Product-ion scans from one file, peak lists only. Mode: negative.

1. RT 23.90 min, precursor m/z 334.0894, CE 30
peaks <- data.frame(mz = c(61.9882, 83.9307, 99.9257, 116.9282, 129.9757, 174.9559, 198.8661, 205.1598, 234.0355, 252.0461, 257.0641, 272.0876, 274.0668, 290.0982, 308.1088),
  intensity = c(15, 19, 10, 3, 11, 4, 3, 23, 6, 3, 4, 80, 8, 100, 53))

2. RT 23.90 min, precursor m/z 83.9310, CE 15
peaks <- data.frame(mz = c(55.0187, 83.9307),
  intensity = c(1, 100))

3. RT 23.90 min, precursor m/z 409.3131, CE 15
peaks <- data.frame(mz = c(146.9655, 409.3114),
  intensity = c(1, 100))

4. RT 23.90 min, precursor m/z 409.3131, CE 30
peaks <- data.frame(mz = c(409.3114),
  intensity = c(100))

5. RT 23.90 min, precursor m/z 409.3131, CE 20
peaks <- data.frame(mz = c(146.9656, 409.3114),
  intensity = c(1, 100))

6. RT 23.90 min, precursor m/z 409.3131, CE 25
peaks <- data.frame(mz = c(146.9655, 409.3114),
  intensity = c(1, 100))

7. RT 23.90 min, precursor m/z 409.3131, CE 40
peaks <- data.frame(mz = c(61.9880, 409.3114),
  intensity = c(1, 100))

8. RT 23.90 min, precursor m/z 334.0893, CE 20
peaks <- data.frame(mz = c(61.9882, 116.9283, 129.9757, 272.0876, 290.0982, 308.1088, 334.0881),
  intensity = c(6, 6, 19, 10, 100, 93, 33))

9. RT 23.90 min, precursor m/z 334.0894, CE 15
peaks <- data.frame(mz = c(61.9882, 116.9282, 129.9757, 200.9547, 290.0982, 305.9001, 308.1088, 334.0881),
  intensity = c(4, 5, 19, 2, 49, 3, 77, 100))

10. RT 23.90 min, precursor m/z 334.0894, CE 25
peaks <- data.frame(mz = c(61.9882, 83.9307, 99.9255, 116.9283, 129.9757, 205.1600, 272.0876, 290.0982, 308.1088, 334.0881),
  intensity = c(8, 5, 4, 6, 13, 6, 33, 100, 66, 6))

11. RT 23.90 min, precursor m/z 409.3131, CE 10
peaks <- data.frame(mz = c(409.3115),
  intensity = c(100))

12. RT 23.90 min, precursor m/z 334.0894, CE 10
peaks <- data.frame(mz = c(61.9880, 112.9852, 116.9282, 129.9757, 197.9632, 198.9222, 200.9546, 202.9517, 265.8571, 265.9509, 266.1513, 266.8537, 266.8718, 277.9050, 289.9049, 290.0982, 305.8999, 308.1088, 334.0881),
  intensity = c(1, 1, 1, 9, 2, 1, 1, 1, 1, 1, 1, 2, 1, 1, 1, 9, 1, 15, 100))

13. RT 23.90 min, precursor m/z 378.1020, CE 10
peaks <- data.frame(mz = c(298.1443, 378.1016),
  intensity = c(1, 100))

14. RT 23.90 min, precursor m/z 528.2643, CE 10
peaks <- data.frame(mz = c(527.2501, 528.2634),
  intensity = c(1, 100))

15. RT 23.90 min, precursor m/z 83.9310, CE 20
peaks <- data.frame(mz = c(55.0186, 81.0343, 83.9308),
  intensity = c(1, 1, 100))

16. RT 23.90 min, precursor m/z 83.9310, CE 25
peaks <- data.frame(mz = c(55.0187, 83.9307),
  intensity = c(1, 100))

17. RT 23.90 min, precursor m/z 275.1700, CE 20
peaks <- data.frame(mz = c(79.9572, 80.9648, 100.9332, 112.9855, 129.0238, 138.9278, 145.0185, 156.9207, 163.9284, 185.8843, 190.8507, 206.8979, 207.8981, 229.8406, 275.1687),
  intensity = c(4, 1, 1, 2, 2, 1, 1, 1, 1, 1, 1, 8, 1, 1, 100))

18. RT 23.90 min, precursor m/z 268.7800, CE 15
peaks <- data.frame(mz = c(92.9277, 126.9048, 200.8807, 268.7791),
  intensity = c(1, 6, 4, 100))

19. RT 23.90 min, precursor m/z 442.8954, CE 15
peaks <- data.frame(mz = c(102.9567, 112.9854, 119.9467, 170.8709, 170.9441, 180.9730, 238.9317, 248.9608, 294.8855, 304.9148, 306.8229, 306.9195, 374.9065),
  intensity = c(45, 9, 3, 11, 18, 8, 100, 8, 5, 5, 7, 49, 4))

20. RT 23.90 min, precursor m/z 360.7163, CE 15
peaks <- data.frame(mz = c(126.9048, 157.0115, 293.1779, 360.7148),
  intensity = c(1, 1, 1, 100))

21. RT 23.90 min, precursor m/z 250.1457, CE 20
peaks <- data.frame(mz = c(136.8943, 250.1449),
  intensity = c(1, 100))

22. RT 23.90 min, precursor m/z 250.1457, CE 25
peaks <- data.frame(mz = c(136.8944, 250.1450),
  intensity = c(1, 100))

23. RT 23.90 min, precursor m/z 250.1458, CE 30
peaks <- data.frame(mz = c(136.8944, 235.1215, 250.1450),
  intensity = c(1, 1, 100))

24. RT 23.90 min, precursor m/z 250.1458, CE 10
peaks <- data.frame(mz = c(249.8080, 250.1450),
  intensity = c(1, 100))

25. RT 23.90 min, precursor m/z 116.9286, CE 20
peaks <- data.frame(mz = c(73.0294, 99.9257, 116.9284),
  intensity = c(1, 14, 100))

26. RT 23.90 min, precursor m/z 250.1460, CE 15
peaks <- data.frame(mz = c(136.8945, 250.1451),
  intensity = c(1, 100))

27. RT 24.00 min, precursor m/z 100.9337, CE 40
peaks <- data.frame(mz = c(83.9308, 100.9335),
  intensity = c(100, 29))

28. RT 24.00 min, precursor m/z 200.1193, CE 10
peaks <- data.frame(mz = c(199.0975, 199.1701, 199.8049, 199.8508, 200.1191),
  intensity = c(1, 1, 2, 1, 100))

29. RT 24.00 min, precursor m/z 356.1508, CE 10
peaks <- data.frame(mz = c(112.9851, 356.1503),
  intensity = c(1, 100))

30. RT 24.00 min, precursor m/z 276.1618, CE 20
peaks <- data.frame(mz = c(276.1606),
  intensity = c(100))

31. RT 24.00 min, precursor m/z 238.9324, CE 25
peaks <- data.frame(mz = c(96.9598, 102.9567, 112.9854, 116.9284, 194.9058),
  intensity = c(4, 100, 8, 5, 6))

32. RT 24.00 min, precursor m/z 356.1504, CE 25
peaks <- data.frame(mz = c(112.9847, 299.0795, 300.0830, 356.1500),
  intensity = c(1, 7, 1, 100))

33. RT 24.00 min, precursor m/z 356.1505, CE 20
peaks <- data.frame(mz = c(112.9847, 299.0795, 356.1500),
  intensity = c(1, 2, 100))

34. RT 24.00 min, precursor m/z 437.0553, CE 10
peaks <- data.frame(mz = c(300.9020, 437.0546),
  intensity = c(1, 100))

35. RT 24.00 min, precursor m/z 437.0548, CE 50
peaks <- data.frame(mz = c(78.9578, 79.9562, 96.9589, 124.0154, 125.0187, 152.9946, 219.0652, 357.0972),
  intensity = c(4, 15, 6, 100, 5, 5, 4, 4))

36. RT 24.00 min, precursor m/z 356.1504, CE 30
peaks <- data.frame(mz = c(112.9848, 299.0795, 300.0829, 356.1500),
  intensity = c(1, 17, 2, 100))

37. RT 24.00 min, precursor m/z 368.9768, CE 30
peaks <- data.frame(mz = c(96.9592, 118.9916, 126.9041, 164.9264, 168.9885, 218.9854, 311.1683, 368.9762),
  intensity = c(7, 27, 6, 7, 100, 13, 4, 26))

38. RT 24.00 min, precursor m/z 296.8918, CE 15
peaks <- data.frame(mz = c(92.9279, 102.9567, 160.9154, 166.9241, 170.9442, 228.9030, 229.0389, 238.8358),
  intensity = c(100, 48, 6, 8, 6, 14, 6, 4))

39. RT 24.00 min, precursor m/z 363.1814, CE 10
peaks <- data.frame(mz = c(344.8649, 363.1813),
  intensity = c(5, 100))

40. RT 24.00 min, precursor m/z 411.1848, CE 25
peaks <- data.frame(mz = c(96.9592, 332.1318, 411.1842),
  intensity = c(4, 1, 100))

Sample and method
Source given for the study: Homo sapiens
Title: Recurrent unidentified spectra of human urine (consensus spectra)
